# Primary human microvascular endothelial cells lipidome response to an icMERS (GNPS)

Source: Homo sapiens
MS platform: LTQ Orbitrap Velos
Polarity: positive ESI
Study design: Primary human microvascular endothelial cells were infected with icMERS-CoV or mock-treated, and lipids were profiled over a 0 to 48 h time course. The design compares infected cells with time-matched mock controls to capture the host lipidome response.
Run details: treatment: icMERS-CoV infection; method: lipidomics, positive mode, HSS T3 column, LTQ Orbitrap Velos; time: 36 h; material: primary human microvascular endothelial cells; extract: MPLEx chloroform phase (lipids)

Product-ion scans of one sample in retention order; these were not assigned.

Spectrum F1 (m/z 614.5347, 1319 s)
502.456 | 100
475.401 | 29
460.436 | 12
501.593 | 11
140.142 | 4
503.412 | 4
599.544 | 3

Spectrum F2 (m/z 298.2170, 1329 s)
280.274 | 100
267.337 | 41
262.330 | 24
281.285 | 20
242.238 | 9
263.201 | 7
254.285 | 7
210.227 | 6
241.231 | 6
265.314 | 5
178.213 | 5
151.191 | 5
266.322 | 4
281.889 | 4
226.222 | 3
234.198 | 3
197.138 | 3

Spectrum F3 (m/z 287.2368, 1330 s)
269.246 | 100
231.161 | 42
135.052 | 31
149.078 | 22
217.208 | 19
203.164 | 17
109.083 | 16
163.116 | 15
227.243 | 15
191.068 | 14
177.084 | 14
245.308 | 13
189.232 | 13
259.231 | 12
175.199 | 10
161.147 | 7
243.147 | 7
241.285 | 7
187.170 | 7
229.224 | 6
213.120 | 6
201.254 | 5
199.201 | 5
147.133 | 4
205.237 | 4
270.278 | 4
215.183 | 4
83.111 | 4

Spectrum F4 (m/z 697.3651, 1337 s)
639.397 | 100
679.536 | 99
637.370 | 93
680.436 | 60
610.463 | 35
638.388 | 28
655.483 | 27
283.257 | 22
323.313 | 21
678.541 | 21
688.812 | 20
621.386 | 13
623.553 | 12
660.563 | 12
585.340 | 10
662.479 | 10
599.627 | 9
409.371 | 9
634.394 | 8
665.601 | 8
547.571 | 8
641.364 | 8
340.197 | 7
565.498 | 7
516.590 | 7
571.395 | 7
378.707 | 7
608.817 | 7

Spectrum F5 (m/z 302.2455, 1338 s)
240.269 | 100
302.246 | 91
284.296 | 10
275.176 | 5

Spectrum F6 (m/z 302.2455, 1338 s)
284.299 | 100
240.259 | 48
285.178 | 12
201.185 | 11

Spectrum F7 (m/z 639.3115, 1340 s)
583.249 | 100
527.187 | 31
582.246 | 22
639.314 | 20
526.184 | 14
611.326 | 9
369.183 | 9
394.090 | 8
395.092 | 7
393.087 | 5
338.027 | 3

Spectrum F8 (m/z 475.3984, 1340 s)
475.400 | 100
419.198 | 17
363.136 | 12
363.274 | 11
401.188 | 10
345.125 | 8
321.276 | 3
307.073 | 3
460.376 | 3
289.063 | 2
403.353 | 1
209.151 | 1

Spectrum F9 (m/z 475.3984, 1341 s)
419.222 | 100
363.302 | 26
364.326 | 16
321.321 | 8
457.383 | 8
460.433 | 6

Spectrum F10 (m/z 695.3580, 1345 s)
678.615 | 100
686.889 | 52
635.551 | 43
677.694 | 38
639.529 | 14
665.172 | 11
308.305 | 9
307.334 | 9
637.618 | 8
677.045 | 7
309.314 | 7
663.775 | 7
233.196 | 6
619.704 | 5
650.659 | 5
358.169 | 5
625.600 | 4
411.453 | 4
636.722 | 4
465.174 | 4
461.524 | 4
675.618 | 4
401.378 | 4
470.562 | 4
621.604 | 4
510.419 | 3
563.629 | 3
630.705 | 3

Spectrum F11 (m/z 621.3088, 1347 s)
565.340 | 100
566.313 | 18
353.227 | 9
603.603 | 8
602.517 | 4
612.181 | 3

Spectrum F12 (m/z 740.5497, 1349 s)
723.600 | 100
309.286 | 59
722.891 | 12
441.317 | 3

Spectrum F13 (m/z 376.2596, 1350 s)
358.328 | 100
131.033 | 86
113.044 | 45
359.242 | 35
293.280 | 31
302.262 | 28
357.402 | 28
109.044 | 16
320.243 | 16
341.199 | 15
83.096 | 14
331.237 | 14
95.130 | 13
262.306 | 12
250.176 | 10
330.343 | 10
319.263 | 10
149.068 | 9
111.098 | 9
137.104 | 9
254.215 | 8
275.347 | 8
123.145 | 7
97.136 | 7
316.362 | 7
301.282 | 7
263.212 | 7
233.156 | 7

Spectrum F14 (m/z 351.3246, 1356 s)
239.227 | 100
333.333 | 85
293.281 | 23
127.047 | 16
151.119 | 13
315.369 | 12
191.174 | 10
109.147 | 9
295.229 | 7
165.106 | 6
95.074 | 6
334.346 | 6
267.321 | 5
309.372 | 4
111.051 | 3
319.365 | 3
275.323 | 3
207.249 | 3

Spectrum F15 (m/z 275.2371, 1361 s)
257.244 | 100
191.198 | 23
123.126 | 11
201.169 | 10
205.162 | 7
193.195 | 6
109.074 | 6
149.118 | 5
151.137 | 5
215.170 | 5
219.240 | 5
135.111 | 5
165.155 | 5
111.132 | 3

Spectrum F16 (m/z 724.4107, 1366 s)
706.748 | 100
707.546 | 86
715.558 | 72
706.032 | 68
309.373 | 58
638.361 | 55
689.509 | 43
637.263 | 37
310.302 | 31
661.482 | 23
679.644 | 22
693.946 | 22
664.584 | 22
688.098 | 21
666.586 | 20
291.230 | 19
612.647 | 18
328.967 | 17
668.503 | 17
692.541 | 15
590.728 | 15
583.979 | 15
625.786 | 14
403.414 | 13
441.128 | 13
364.450 | 13
649.584 | 13
532.744 | 12

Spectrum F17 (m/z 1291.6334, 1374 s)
660.422 | 100
638.378 | 69
1273.720 | 49
1053.398 | 46
1007.056 | 38
1204.809 | 37
1245.919 | 30
983.543 | 28
1194.902 | 26
989.548 | 21
655.625 | 21
1095.473 | 19
661.361 | 17
1064.061 | 17
1272.923 | 16
1164.322 | 15
1219.730 | 15
609.618 | 14
551.268 | 12
659.437 | 11
595.343 | 10
1007.690 | 10
1256.813 | 7

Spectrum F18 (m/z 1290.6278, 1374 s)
1252.704 | 100
1169.744 | 79
840.672 | 73
1272.952 | 72
649.323 | 64
696.801 | 57
1186.891 | 56
1149.073 | 55
1088.860 | 55
1006.760 | 48
309.254 | 47
713.076 | 46
931.604 | 46
893.696 | 41
365.317 | 38
915.807 | 38
972.193 | 35
1141.046 | 35
607.496 | 34
1255.975 | 32
1194.111 | 32
654.257 | 32
1258.002 | 30
356.262 | 30
862.710 | 30
644.417 | 29
957.777 | 28
1232.771 | 27

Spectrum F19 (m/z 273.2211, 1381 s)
255.239 | 100
245.254 | 39
201.147 | 22
217.126 | 19
147.152 | 17
191.243 | 15
203.221 | 11
135.168 | 11
177.214 | 9
199.215 | 9
167.198 | 9
229.281 | 8
189.177 | 8
163.197 | 7
109.113 | 7
215.157 | 5
161.169 | 5
121.148 | 5
175.221 | 5
227.254 | 4
133.149 | 3

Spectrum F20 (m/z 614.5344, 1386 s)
502.426 | 100
475.413 | 28
596.538 | 20
460.433 | 11
503.433 | 10
501.486 | 9
597.475 | 6
140.092 | 4
599.540 | 3

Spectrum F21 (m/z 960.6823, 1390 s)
309.279 | 100
133.086 | 11
310.282 | 5

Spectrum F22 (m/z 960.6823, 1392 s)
943.598 | 100
309.264 | 59
353.254 | 7
441.344 | 5
900.688 | 5
899.657 | 4
335.286 | 3
635.340 | 3

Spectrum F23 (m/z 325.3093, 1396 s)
325.308 | 100
109.101 | 42
123.117 | 39
95.085 | 24
137.133 | 23
151.148 | 21
111.117 | 21
97.101 | 20
149.133 | 14
307.299 | 14
165.164 | 14
135.081 | 12
135.117 | 11
177.164 | 10
121.101 | 10
163.148 | 10
191.180 | 9
99.080 | 7
282.316 | 7
107.085 | 7
205.195 | 6
179.180 | 6
139.112 | 6
125.132 | 6
289.289 | 6
269.131 | 6
141.128 | 6
127.112 | 5

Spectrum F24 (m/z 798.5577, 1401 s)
781.609 | 100
283.223 | 28
780.882 | 10

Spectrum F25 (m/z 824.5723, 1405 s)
807.680 | 100
309.312 | 35
807.028 | 11
227.217 | 11

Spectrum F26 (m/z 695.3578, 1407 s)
678.493 | 100
686.942 | 57
635.519 | 35
677.763 | 21
639.308 | 19
311.283 | 16
637.569 | 15
309.112 | 13
676.740 | 8
665.247 | 7
393.457 | 6
649.610 | 6
547.631 | 5
593.285 | 5
594.306 | 5
659.583 | 5
619.079 | 5
463.444 | 5
611.467 | 5
642.462 | 4
399.901 | 4
660.562 | 4
685.461 | 4
679.192 | 4
524.986 | 4
657.066 | 4
501.399 | 4
609.413 | 4

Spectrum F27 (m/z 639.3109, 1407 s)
583.250 | 100
527.187 | 30
582.247 | 21
639.312 | 16
526.184 | 14
395.092 | 8
394.090 | 7
393.087 | 4

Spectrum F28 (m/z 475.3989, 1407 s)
475.400 | 100
363.274 | 11
419.198 | 11
363.136 | 8
401.188 | 6
345.125 | 5
321.277 | 4
460.376 | 3
307.074 | 2
209.151 | 1
289.063 | 1
403.354 | 1

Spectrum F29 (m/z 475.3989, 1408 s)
419.237 | 100
363.309 | 43
321.312 | 12
460.370 | 10
364.303 | 6
457.451 | 6
403.421 | 4

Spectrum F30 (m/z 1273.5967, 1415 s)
637.326 | 100
581.265 | 43
525.199 | 16
469.221 | 3
637.933 | 3

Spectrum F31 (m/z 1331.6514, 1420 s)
1013.753 | 100
1296.964 | 41
1314.556 | 36
1313.902 | 33
1153.200 | 28
712.596 | 26
693.619 | 23
695.702 | 21
1000.093 | 18
685.602 | 17
660.396 | 16
1145.858 | 15
529.766 | 12
1033.464 | 12
1169.944 | 12
995.822 | 11
978.325 | 10
787.228 | 9
1275.110 | 9
951.377 | 9
659.539 | 9
1289.765 | 8
947.477 | 8
1295.360 | 8
694.365 | 7
988.998 | 7
1301.689 | 6
310.270 | 6

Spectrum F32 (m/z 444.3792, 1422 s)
426.430 | 100
427.414 | 60
435.678 | 55
318.254 | 27
389.373 | 21
388.298 | 17
409.380 | 16
216.184 | 14
400.420 | 11
381.365 | 10
385.173 | 10
386.290 | 9
143.149 | 8
372.419 | 8
206.107 | 8
257.217 | 8
387.448 | 8
408.470 | 8
425.340 | 7
123.127 | 7
343.405 | 7
416.278 | 6
325.248 | 6
207.039 | 6
286.262 | 6
311.326 | 6
227.140 | 6
236.152 | 6

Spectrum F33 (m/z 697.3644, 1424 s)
309.279 | 100
310.282 | 63
133.086 | 12

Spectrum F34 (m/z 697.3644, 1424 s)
680.529 | 100
679.493 | 71
309.268 | 39
310.261 | 25
637.388 | 4
639.542 | 3

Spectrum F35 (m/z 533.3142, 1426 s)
515.426 | 100
420.324 | 57
421.346 | 36
475.439 | 16
514.520 | 14
497.592 | 13
516.459 | 13
377.329 | 13
405.415 | 12
419.450 | 11
473.532 | 9
445.453 | 7
487.471 | 7
378.371 | 6
309.357 | 5
477.433 | 5
459.510 | 5
471.547 | 5
491.372 | 5
525.028 | 4
474.527 | 4
457.478 | 4
379.386 | 4
392.427 | 4
489.414 | 4
501.483 | 4
347.289 | 4
291.260 | 3

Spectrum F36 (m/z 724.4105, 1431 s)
309.279 | 100
297.279 | 24
310.282 | 11
283.264 | 9
227.202 | 4
133.086 | 4
195.202 | 3

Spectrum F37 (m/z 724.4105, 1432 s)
309.287 | 100
707.577 | 84
706.576 | 59
637.321 | 28
310.302 | 23
679.645 | 20
661.529 | 16
688.635 | 13
705.663 | 12
666.698 | 12
716.145 | 10
364.264 | 9
283.327 | 8
297.258 | 8
615.594 | 8
668.551 | 7
689.674 | 7
671.699 | 7
651.614 | 7
441.276 | 7
692.559 | 6
678.512 | 6
638.413 | 6
648.386 | 5
485.463 | 5
675.452 | 5
690.798 | 5
596.536 | 5

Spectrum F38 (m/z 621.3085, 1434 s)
565.244 | 100
566.234 | 23
603.513 | 9
612.274 | 7
602.529 | 3

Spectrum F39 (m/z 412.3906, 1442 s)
394.409 | 100
395.436 | 89
356.405 | 30
377.451 | 14
376.381 | 13
393.437 | 11
352.169 | 11
367.403 | 9
357.316 | 9
290.291 | 8
366.450 | 7
269.245 | 6
359.363 | 6
384.446 | 5
224.244 | 4
339.376 | 4
268.308 | 4
301.351 | 4
375.428 | 4
380.424 | 4
364.439 | 4
349.359 | 3
233.264 | 3
214.162 | 3
226.273 | 3
365.443 | 3
137.154 | 3
368.446 | 3

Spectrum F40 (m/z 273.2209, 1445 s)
255.189 | 100
201.205 | 55
245.222 | 44
217.258 | 35
165.210 | 30
191.195 | 29
203.149 | 24
135.163 | 17
177.184 | 14
189.185 | 14
163.109 | 14
199.168 | 11
147.089 | 11
229.183 | 11
159.123 | 10
231.242 | 9
109.093 | 9
175.181 | 8
215.164 | 8
149.103 | 8
213.258 | 8
173.203 | 7
131.119 | 7
123.086 | 6
121.162 | 6
133.153 | 6
161.185 | 6
151.151 | 6

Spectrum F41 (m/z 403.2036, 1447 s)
347.162 | 100
385.383 | 33
329.252 | 10
291.062 | 6
345.307 | 5
357.079 | 5
384.352 | 4
149.100 | 4
348.175 | 4
386.298 | 4
283.352 | 4
361.322 | 3
249.094 | 3

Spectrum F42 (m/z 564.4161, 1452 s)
480.421 | 100
508.416 | 43
547.474 | 32
546.574 | 9
309.315 | 7
481.428 | 4

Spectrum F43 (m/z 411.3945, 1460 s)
393.348 | 100
355.229 | 71
289.261 | 33
394.324 | 20
375.456 | 18
351.308 | 11
365.443 | 10
392.686 | 9
353.348 | 7
383.385 | 7
369.169 | 6
149.095 | 6
271.252 | 5
327.319 | 5
267.279 | 5
281.210 | 5
323.374 | 5
363.414 | 5
356.308 | 4
367.341 | 4
299.190 | 4
191.208 | 4
233.235 | 4
185.166 | 4
325.292 | 4
364.401 | 3
324.348 | 3
155.152 | 3

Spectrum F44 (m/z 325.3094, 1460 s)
109.101 | 100
325.307 | 96
123.117 | 88
95.085 | 75
97.101 | 55
137.133 | 40
111.117 | 38
121.101 | 34
149.133 | 31
135.117 | 30
163.148 | 25
151.148 | 24
107.085 | 22
135.081 | 20
139.112 | 18
99.081 | 17
165.164 | 16
111.080 | 16
129.091 | 14
289.290 | 14
307.301 | 13
282.315 | 12
125.096 | 11
125.133 | 11
191.179 | 11
177.164 | 10
113.096 | 9
205.194 | 8

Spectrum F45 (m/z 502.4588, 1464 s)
390.393 | 100
363.345 | 49
140.136 | 8
485.415 | 4
484.423 | 4
251.207 | 4

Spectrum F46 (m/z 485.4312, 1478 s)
467.357 | 100
485.431 | 52
468.325 | 48
429.220 | 18
449.410 | 14
425.456 | 11
440.411 | 10
329.167 | 9
373.360 | 9
359.295 | 9
355.367 | 9
427.393 | 8
422.425 | 8
253.300 | 8
430.313 | 7
384.331 | 7
411.340 | 7
450.395 | 7
363.337 | 7
276.280 | 6
368.361 | 5
345.297 | 5
401.479 | 5
285.226 | 5
149.073 | 5
383.347 | 5
443.466 | 5
412.432 | 5

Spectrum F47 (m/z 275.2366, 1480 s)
257.199 | 100
123.046 | 49
165.140 | 31
111.062 | 24
201.174 | 17
191.181 | 16
149.118 | 11
151.137 | 9
193.149 | 9
219.206 | 7
205.096 | 7
177.204 | 6
175.119 | 6
163.117 | 6
187.154 | 5
179.150 | 5
109.144 | 5
135.163 | 4
173.153 | 4
215.205 | 3
217.229 | 3
233.192 | 3

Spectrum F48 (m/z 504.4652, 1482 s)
391.354 | 100
364.338 | 42
390.368 | 40
392.343 | 39
365.323 | 16
363.350 | 15
140.148 | 7
459.267 | 7
486.455 | 6
141.114 | 5
251.215 | 3

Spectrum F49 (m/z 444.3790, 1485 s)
426.414 | 100
427.300 | 63
388.334 | 31
409.399 | 22
188.153 | 16
389.247 | 14
398.445 | 12
370.275 | 11
318.230 | 10
195.158 | 9
372.433 | 9
386.309 | 9
384.427 | 8
223.123 | 8
187.223 | 7
285.264 | 7
381.365 | 7
314.297 | 7
349.265 | 7
371.296 | 7
414.225 | 6
288.195 | 6
338.701 | 5
196.230 | 5
260.261 | 5
255.261 | 5
257.302 | 5
311.245 | 4

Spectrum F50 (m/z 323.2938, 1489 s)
323.292 | 100
123.117 | 83
109.101 | 81
113.060 | 64
95.085 | 50
137.133 | 46
151.148 | 40
155.107 | 35
97.101 | 31
137.096 | 30
111.117 | 28
305.282 | 25
165.164 | 23
121.101 | 23
123.080 | 22
149.133 | 19
151.112 | 18
135.117 | 17
165.127 | 17
179.143 | 16
183.138 | 15
127.075 | 14
111.081 | 14
281.284 | 14
107.086 | 12
163.148 | 12
265.253 | 12
197.154 | 12

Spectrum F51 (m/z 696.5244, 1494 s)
679.573 | 100
309.279 | 48
678.961 | 12
